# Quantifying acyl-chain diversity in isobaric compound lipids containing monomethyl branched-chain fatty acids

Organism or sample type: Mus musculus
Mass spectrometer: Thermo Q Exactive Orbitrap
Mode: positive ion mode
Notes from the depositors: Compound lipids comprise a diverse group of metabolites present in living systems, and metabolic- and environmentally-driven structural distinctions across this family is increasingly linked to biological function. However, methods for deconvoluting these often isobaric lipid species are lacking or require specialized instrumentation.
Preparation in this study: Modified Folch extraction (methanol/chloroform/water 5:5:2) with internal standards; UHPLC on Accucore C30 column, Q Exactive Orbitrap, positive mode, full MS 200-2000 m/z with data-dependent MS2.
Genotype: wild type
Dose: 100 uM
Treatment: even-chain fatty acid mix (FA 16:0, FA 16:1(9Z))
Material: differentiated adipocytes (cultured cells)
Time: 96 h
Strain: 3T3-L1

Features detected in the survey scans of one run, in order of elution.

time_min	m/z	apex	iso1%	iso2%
2.97	456.3520	4.6e5	-	-
2.97	606.4340	3.9e5	-	-
2.97	922.6469	3.3e5	99	-
2.97	587.9253	3.2e5	-	-
2.97	674.8140	3.1e5	-	-
2.97	337.2576	2.7e5	-	-
2.97	519.3761	2.5e5	49	-
2.97	587.7555	2.4e5	-	-
2.97	442.3154	2.2e5	-	-
2.97	973.6820	1.8e5	132	-
2.97	989.6897	1.7e5	-	-
2.98	718.5091	1.1e6	30	-
2.98	437.3446	9.1e5	-	-
2.98	304.2990	8.8e5	22	-
2.98	769.5455	8.4e5	-	-
2.98	638.4567	7.5e5	31	44
2.98	674.5043	7.2e5	36	-
2.98	748.0342	6.6e5	68	-
2.98	798.5665	6.1e5	-	-
2.98	871.6135	5.0e5	89	-
2.98	378.3204	4.8e5	-	-
2.98	849.6002	4.7e5	94	-
2.98	514.3737	3.9e5	50	-
2.98	534.0516	3.9e5	50	-
2.98	553.3989	3.9e5	52	-
2.98	538.3890	3.6e5	64	-
2.98	952.6704	2.7e5	-	-
2.98	660.1385	2.0e5	-	-
3.00	288.2889	1.1e6	24	-
3.00	740.5244	9.5e5	76	-
3.00	616.4399	9.4e5	54	-
3.00	667.4777	8.9e5	80	-
3.00	339.1534	4.2e5	-	-
3.00	382.2942	2.5e5	-	-
3.00	655.4240	2.2e5	-	-
3.00	796.8887	1.9e5	81	-
3.00	463.3420	1.8e5	-	-
3.01	696.4985	8.9e5	-	-
3.01	587.0870	4.2e5	-	-
3.01	606.7687	3.5e5	-	-
